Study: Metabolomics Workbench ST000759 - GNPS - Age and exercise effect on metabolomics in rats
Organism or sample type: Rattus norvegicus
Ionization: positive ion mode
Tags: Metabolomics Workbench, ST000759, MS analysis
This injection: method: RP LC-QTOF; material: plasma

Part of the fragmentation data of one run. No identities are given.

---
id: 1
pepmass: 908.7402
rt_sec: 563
mz_values: [88.1135,184.0726,221.0837,281.0517,341.0174,342.0207,343.0149,355.0706,356.0713,357.0685,429.0895,430.0880,431.0855,597.4892,599.5038,601.5148,611.4632,613.4829,623.5062,873.6938,891.7059,908.7446]
intensity_values: [1,2,2,2,2,1,2,4,2,3,5,3,4,15,11,2,1,1,1,1,6,100]

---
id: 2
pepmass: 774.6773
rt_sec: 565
mz_values: [88.1131,184.0727,439.3627,439.3869,479.4124,495.4301,495.4535,501.3760,518.4919,551.4925,689.5934,756.5356,772.1824,774.6742]
intensity_values: [13,3,1,1,1,1,1,1,1,1,2,2,1,100]

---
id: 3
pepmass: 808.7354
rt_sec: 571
mz_values: [88.0776,88.1134,184.0741,495.4439,521.4594,523.4653,523.4860,535.3294,535.4434,549.4846,551.5011,577.5170,603.5367,605.5491,625.5229,749.5068,773.6050,791.6763,808.7319]
intensity_values: [1,20,7,1,2,2,1,1,1,7,2,33,1,1,4,5,1,2,100]

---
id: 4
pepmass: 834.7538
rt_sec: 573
mz_values: [88.0765,88.1134,184.0739,521.4560,523.4700,535.4387,547.4731,549.4876,561.3456,561.4531,575.5030,577.5173,603.5325,775.5251,817.6877,834.7480]
intensity_values: [1,25,1,1,2,1,3,4,1,1,23,3,13,1,2,100]

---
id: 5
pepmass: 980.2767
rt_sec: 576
mz_values: [147.0664,207.0330,221.0857,267.0005,281.0523,295.1048,326.9665,341.0195,355.0715,369.1235,400.9875,415.0387,429.0900,475.0058,489.0574,503.1087,577.1284,651.1469,725.1652,963.2520,977.1412,980.2767]
intensity_values: [2,3,8,2,16,4,1,9,17,2,1,5,25,1,1,22,1,1,1,5,1,100]

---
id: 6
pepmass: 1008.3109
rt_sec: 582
mz_values: [780.5669,847.6753,923.7090,923.7434,1008.3071]
intensity_values: [3,1,2,2,100]

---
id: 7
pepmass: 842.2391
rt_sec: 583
mz_values: [261.2208,311.2465,355.0645,371.1031,429.0899,495.4410,496.4439,520.4360,543.4470,545.4545,547.4709,571.4515,571.4770,573.4858,576.5131,597.4866,599.5021,601.5322,602.5095,623.5049,825.7024,842.2401]
intensity_values: [8,11,12,10,8,9,22,8,19,100,95,10,22,20,11,56,56,10,11,10,87,13]

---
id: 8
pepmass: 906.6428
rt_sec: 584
mz_values: [88.1126,184.0727,355.0670,429.0784,560.4836,577.5010,601.5280,603.5354,607.5052,607.5314,611.5026,619.5202,745.6404,746.6292,821.6658,824.7291,846.5893,847.6571,848.6786,871.7354,889.7056,906.6423]
intensity_values: [2,3,3,2,3,3,3,2,2,2,2,2,5,3,46,2,3,3,30,3,3,100]

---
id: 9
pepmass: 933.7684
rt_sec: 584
mz_values: [59.0631,848.6795,873.6798,875.6869,875.7188,898.7852,916.7101,916.7740,930.7867,933.7702]
intensity_values: [4,44,2,1,1,2,1,2,1,100]

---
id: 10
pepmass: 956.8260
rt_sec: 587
mz_values: [88.1138,610.4968,611.4880,623.4982,655.4747,659.5208,798.6707,871.6782,874.6965,898.6968,939.7354,939.7891,956.8184]
intensity_values: [5,1,1,1,1,1,2,4,37,8,2,1,100]

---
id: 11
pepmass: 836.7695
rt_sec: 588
mz_values: [88.1131,184.0740,521.4590,523.4708,549.4882,551.5042,555.4387,563.4707,575.5020,577.5186,579.5305,605.5517,819.7045,836.7619]
intensity_values: [23,1,1,3,5,4,1,1,1,17,1,3,1,100]

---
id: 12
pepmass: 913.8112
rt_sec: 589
mz_values: [88.1140,339.2908,340.2924,576.5017,577.5139,578.5192,599.4996,600.5020,601.5146,602.5230,603.5325,604.5375,613.4811,614.4874,616.5093,625.5231,626.5234,878.7021,878.7408,896.7413]
intensity_values: [10,2,2,6,4,6,3,6,53,100,34,60,2,9,4,4,9,3,3,44]

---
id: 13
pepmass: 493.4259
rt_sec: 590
mz_values: [60.0839,102.1292,103.1324,364.1689]
intensity_values: [2,100,27,3]

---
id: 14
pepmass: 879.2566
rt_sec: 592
mz_values: [102.1295,207.0313,223.0623,265.0201,268.9927,281.0450,281.0599,297.0837,324.9897,341.0184,355.0673,356.0641,371.0847,371.1080,372.1223,373.0950,429.0836,431.0801,445.1010,445.1218,797.6575,879.2492]
intensity_values: [6,9,9,5,10,8,6,6,12,11,53,17,6,16,6,10,17,5,5,22,35,100]

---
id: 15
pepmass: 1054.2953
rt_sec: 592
mz_values: [147.0656,207.0326,221.0847,266.9997,281.0513,295.1035,326.9655,341.0184,355.0698,369.1225,400.9854,415.0372,429.0884,489.0552,503.1069,577.1255,799.1813,1021.2313,1037.2697,1050.9182,1054.2927]
intensity_values: [2,3,9,2,14,5,1,7,26,3,1,5,19,1,17,6,1,1,7,1,100]

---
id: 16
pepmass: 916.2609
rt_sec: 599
mz_values: [88.1137,267.0018,281.0480,339.2937,341.0157,355.0706,356.0737,371.1020,372.1035,429.0852,430.0892,445.1176,446.1196,601.5075,602.5164,603.5333,604.5381,605.5407,615.5005,616.5114,898.7548,916.2618]
intensity_values: [15,4,5,3,6,19,6,18,4,7,5,7,4,3,8,54,100,4,5,3,25,49]

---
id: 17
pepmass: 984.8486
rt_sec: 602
mz_values: [88.1138,826.6953,899.7058,901.7178,902.7190,926.7220,984.8433]
intensity_values: [3,2,5,4,100,9,72]

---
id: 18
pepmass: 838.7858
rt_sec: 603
mz_values: [88.0760,88.1134,495.4322,522.4548,523.4701,524.4846,535.4440,536.4618,551.5012,559.4619,560.4700,579.5372,582.4588,655.6346,761.5016,773.5341,778.6910,779.6273,791.5147,791.5594,836.1027,838.7805]
intensity_values: [1,22,1,1,1,1,1,1,6,1,1,2,1,1,2,1,1,1,1,1,2,100]

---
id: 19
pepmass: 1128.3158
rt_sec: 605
mz_values: [147.0652,207.0318,221.0838,266.9989,281.0507,295.1029,326.9640,341.0176,355.0692,369.1216,400.9845,415.0357,429.0874,489.0554,503.1060,577.1248,651.1411,873.1988,1095.2566,1111.2848,1124.7017,1128.3094]
intensity_values: [1,2,7,1,9,4,1,5,19,3,1,3,21,1,9,3,2,1,1,8,1,100]

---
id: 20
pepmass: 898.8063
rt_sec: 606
mz_values: [339.2888,550.4907,551.4968,575.5012,576.5073,577.5094,597.4875,598.4917,599.5024,600.5077,601.5173,602.5213,603.5281,604.5372,605.5428,624.5071,625.5110,626.5188,627.5253,863.7435,881.7535,895.9011]
intensity_values: [4,5,4,14,33,37,6,18,75,33,100,19,27,3,3,10,16,6,8,9,75,3]

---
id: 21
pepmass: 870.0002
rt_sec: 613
mz_values: [88.1097,184.0778,265.2744,575.4841,577.5192,578.5217,782.5477,782.5768,855.7569]
intensity_values: [52,32,39,19,38,57,44,100,23]

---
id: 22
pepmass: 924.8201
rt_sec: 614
mz_values: [313.2606,575.5010,576.5068,577.5118,578.5215,579.5243,599.5004,601.5201,602.5220,603.5291,604.5358,605.5407,623.5005,624.5065,625.5167,626.5237,627.5327,629.5508,650.5197,651.5287,889.7559,907.7703]
intensity_values: [7,23,39,55,42,38,28,40,24,38,15,18,9,18,62,13,89,10,17,34,10,100]

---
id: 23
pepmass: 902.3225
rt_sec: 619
mz_values: [265.2516,339.2900,577.5168,578.5192,579.5275,580.5244,597.8632,598.8734,599.5072,600.5055,601.5162,602.5215,603.5305,604.5349,605.5380,613.8939,627.5276,628.5352,884.7720,885.7777,892.7599,902.3251]
intensity_values: [3,3,4,9,15,9,20,3,3,5,53,100,38,51,5,11,5,7,17,4,2,39]

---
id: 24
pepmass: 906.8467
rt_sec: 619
mz_values: [100.1136,102.1290,624.4979,650.5018,906.8427]
intensity_values: [1,39,1,1,100]

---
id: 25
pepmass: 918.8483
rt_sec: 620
mz_values: [88.1136,603.5336,613.8915,614.8948,915.9182,918.8447]
intensity_values: [63,2,10,2,3,100]

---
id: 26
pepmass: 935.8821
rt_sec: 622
mz_values: [60.0809,102.1287,103.1311,116.1422,589.5197,605.5417,636.5019,853.7286,918.9058,935.8702]
intensity_values: [1,18,6,1,2,1,1,30,2,100]

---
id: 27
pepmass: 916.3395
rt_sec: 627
mz_values: [610.8702,611.8793,612.8849,613.8917,614.8938,916.3387]
intensity_values: [6,40,38,14,2,100]

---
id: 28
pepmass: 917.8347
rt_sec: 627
mz_values: [59.0640,611.8777,612.8848,613.8917,614.8940,900.7814,917.8257]
intensity_values: [2,8,100,97,9,2,75]

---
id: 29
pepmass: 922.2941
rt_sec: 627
mz_values: [88.1136,102.1290,612.8850,614.9041,615.9003,615.9142,616.9023,617.8992,633.8675,634.8611,922.2994]
intensity_values: [2,1,1,2,1,1,1,3,1,1,100]

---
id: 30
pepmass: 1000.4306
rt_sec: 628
mz_values: [88.1137,100.1097,102.1269,116.1413,601.5193,653.5334,655.5592,699.5331,894.8890,931.7513,945.7408,983.8425,1000.4271]
intensity_values: [2,3,5,1,2,2,2,2,1,1,10,1,100]

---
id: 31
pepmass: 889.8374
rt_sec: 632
mz_values: [263.2375,575.5018,576.5041,577.5182,578.5215,587.5041,588.5083,589.5189,590.5217,591.5356,592.5374,601.5183,602.5227,603.5338,604.5377,615.5347,616.5375,618.5551,854.7731,871.8597,872.7791,886.9650]
intensity_values: [3,6,13,3,5,4,8,53,100,53,84,42,81,11,26,8,20,2,3,6,23,3]

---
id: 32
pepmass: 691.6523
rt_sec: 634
mz_values: [135.1171,147.1171,161.1326,175.1479,243.2112,369.3516,370.3551,674.5963]
intensity_values: [2,3,4,2,3,83,100,3]

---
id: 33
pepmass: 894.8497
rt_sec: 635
mz_values: [88.1132,552.5019,577.3713,577.5095,578.5080,579.5311,581.5170,593.5318,594.5569,595.5474,597.4803,599.5057,614.6170,623.4963,829.6617,829.6951,859.6882,859.7275,877.7214,881.7260,881.7639,894.8439]
intensity_values: [14,2,2,2,4,6,3,3,3,3,2,1,2,3,2,1,6,2,6,2,33,100]

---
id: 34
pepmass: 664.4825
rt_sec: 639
mz_values: [88.1140,102.1255,135.1159,161.1381,184.0762,277.2163,369.3478,440.2072,495.2670,496.2592,535.3277,552.3323,576.4225,577.4175,608.3849,608.4093,629.5220,629.5467,647.4343,647.4525,647.5706]
intensity_values: [3,8,5,7,3,11,100,9,2,37,8,13,5,9,6,18,9,11,9,9,19]

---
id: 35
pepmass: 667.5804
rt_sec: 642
mz_values: [135.1174,147.1175,161.1332,175.1487,233.2270,243.2114,369.3521,370.3554]
intensity_values: [3,4,4,3,2,3,82,100]

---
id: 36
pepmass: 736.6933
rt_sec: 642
mz_values: [88.0786,88.1134,184.0735,431.2944,701.5514,701.5759,736.6950]
intensity_values: [11,100,2,4,3,10,82]

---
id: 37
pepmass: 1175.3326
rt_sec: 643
mz_values: [267.0022,281.0405,281.0600,340.9972,341.0094,341.0252,355.0720,355.0890,356.0769,371.0914,371.1075,372.1057,415.0490,429.0933,430.1052,445.1148,503.1141,504.1212,877.7220,1158.0240,1175.3303]
intensity_values: [3,1,2,2,4,3,11,3,1,1,9,6,3,16,2,7,5,1,2,10,100]

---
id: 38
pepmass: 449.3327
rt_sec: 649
mz_values: [59.0636,89.1161,102.1280,150.0254,306.1594,350.3450,414.2738,431.0916,449.3362]
intensity_values: [71,2,7,8,8,31,13,5,100]

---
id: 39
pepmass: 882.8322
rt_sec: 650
mz_values: [551.4985,552.5084,553.5115,577.5174,578.5188,579.5319,580.5278,580.5748,581.5389,582.5464,583.5411,583.5804,600.5154,605.5513,606.5526,607.5569,608.5660,609.5684,637.5897,865.7823,878.8090,882.8275]
intensity_values: [2,5,4,4,4,10,8,1,8,7,3,1,2,3,1,6,14,11,1,1,1,100]

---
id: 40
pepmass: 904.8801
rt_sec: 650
mz_values: [263.2378,265.2527,339.2901,341.3061,575.5031,577.5187,579.5332,603.5322,605.5477,607.5627,631.5648,887.8055,901.9419]
intensity_values: [2,4,2,3,14,12,2,94,100,44,24,10,3]

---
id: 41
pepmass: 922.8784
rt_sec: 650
mz_values: [74.0989,88.1132,369.3434,575.5041,577.5118,601.5115,605.5583,607.5483,619.5660,621.5330,623.5140,623.5669,625.5175,625.5298,648.6045,651.5333,905.7415,909.7888,922.8716]
intensity_values: [4,2,1,2,2,4,1,4,1,1,2,1,2,1,1,4,1,21,100]

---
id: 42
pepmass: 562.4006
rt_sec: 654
mz_values: [88.1144,102.1304,116.1435,562.4029]
intensity_values: [26,6,1,100]

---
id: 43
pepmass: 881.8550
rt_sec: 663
mz_values: [495.4424,496.4445,523.4675,524.4737,551.5032,552.5070,579.5345,580.5385,594.5538,607.5670,608.5691,636.6028,664.6327]
intensity_values: [3,4,3,5,4,8,50,100,2,28,69,7,6]

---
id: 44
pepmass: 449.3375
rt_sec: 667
mz_values: [59.0626,88.1110,88.1164,89.1151,102.1312,345.9038,379.9196,414.2849]
intensity_values: [100,5,18,10,54,14,10,21]

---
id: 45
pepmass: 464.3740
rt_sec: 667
mz_values: [74.0981,88.1137,102.1284,171.1466,207.0318,223.0603,223.0664,326.9747,341.0164,343.0181,384.3029,429.0685,429.0875,429.1072,429.2445,431.0959,447.1178,464.3749]
intensity_values: [77,23,8,2,2,2,4,2,10,15,6,3,6,3,5,12,24,100]

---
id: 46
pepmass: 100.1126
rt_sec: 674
mz_values: [53.0411,55.0574,58.0657,70.0656,83.0874,100.1139]
intensity_values: [3,100,2,2,74,85]

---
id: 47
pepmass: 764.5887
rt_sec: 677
mz_values: [88.1138,102.1282,184.0718,537.4782,579.5334]
intensity_values: [18,100,8,5,86]

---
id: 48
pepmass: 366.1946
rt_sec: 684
mz_values: [88.1137,201.0443,203.0486,204.0587,279.0945,283.1372,366.1997]
intensity_values: [55,11,6,5,100,3,28]

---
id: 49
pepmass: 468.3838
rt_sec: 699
mz_values: [88.1134,89.0608,102.1277,133.0858,177.1129,195.1198,239.1490,283.1754,381.2242,451.3618,468.3899]
intensity_values: [4,6,1,10,5,1,1,52,1,17,100]

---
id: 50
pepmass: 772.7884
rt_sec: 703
mz_values: [83.0875,97.1020,111.1159,125.1316,139.1465,184.0730,279.2321,293.2467,298.2747,447.4227,475.5250,492.5529,517.5050,531.5103,545.5323,571.6238,643.6324,755.7640,772.7920]
intensity_values: [2,3,2,2,2,5,3,2,3,2,36,6,2,2,2,4,5,74,100]

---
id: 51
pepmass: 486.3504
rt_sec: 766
mz_values: [59.0639,88.1137,102.1278,316.1967,399.2532,486.3563]
intensity_values: [1,37,2,1,3,100]

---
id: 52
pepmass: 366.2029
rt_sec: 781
mz_values: [88.1134,201.0474,203.0536,204.0549,279.0938,366.1993]
intensity_values: [53,11,2,2,100,27]

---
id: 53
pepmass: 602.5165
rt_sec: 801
mz_values: [88.1134,89.0616,133.0872,134.0901,212.1200,384.3242,385.3214,415.2636,416.2518,417.2555,441.3850,520.2587,525.2158,537.2530,542.2371,585.4445]
intensity_values: [100,3,7,3,18,3,5,4,12,20,2,4,7,5,3,8]

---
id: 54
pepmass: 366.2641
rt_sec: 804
mz_values: [88.1134,201.0460,279.0936,349.2937,366.2636]
intensity_values: [63,12,100,2,17]

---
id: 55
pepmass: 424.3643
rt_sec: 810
mz_values: [88.1140,89.0613,102.1296,133.0856,149.0244,151.0976,177.1120,195.1187,239.1489,262.9878,295.1129,304.0226,337.1930,337.2191,339.1563,364.0104,364.1405,366.1080,389.2701,407.2975,407.3337,424.3647]
intensity_values: [13,10,5,15,3,2,4,2,74,3,3,2,2,6,17,2,3,7,2,5,35,100]

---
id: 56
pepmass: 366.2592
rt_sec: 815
mz_values: [88.1132,201.0456,204.0560,279.0932,366.2635]
intensity_values: [62,10,2,100,17]

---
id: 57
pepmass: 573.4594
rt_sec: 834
mz_values: [59.0631,88.1126,412.3460,413.2638,415.2736,453.1810,513.1700,513.2059,513.2347,538.4864,573.4606]
intensity_values: [13,4,1,3,4,1,2,1,3,2,100]

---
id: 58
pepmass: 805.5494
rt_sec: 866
mz_values: [413.2665,414.2708,415.2730,622.4902,745.4784,745.5248,746.4779,805.5515]
intensity_values: [33,55,35,3,3,1,5,100]

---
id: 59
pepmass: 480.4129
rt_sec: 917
mz_values: [88.1134,89.1165,90.1193]
intensity_values: [100,37,4]

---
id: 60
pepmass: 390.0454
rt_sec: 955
mz_values: [88.1138,102.1253,107.9665,269.9691,269.9877,276.8919,284.8994,294.9141,304.9637,312.9320,329.8618,329.8900,329.9509,329.9768,330.0217,345.9261,346.0122,346.0264,355.0712,355.2871,373.2265,373.3102]
intensity_values: [89,18,51,29,21,54,13,73,42,18,100,41,93,41,32,9,9,58,47,21,34,24]
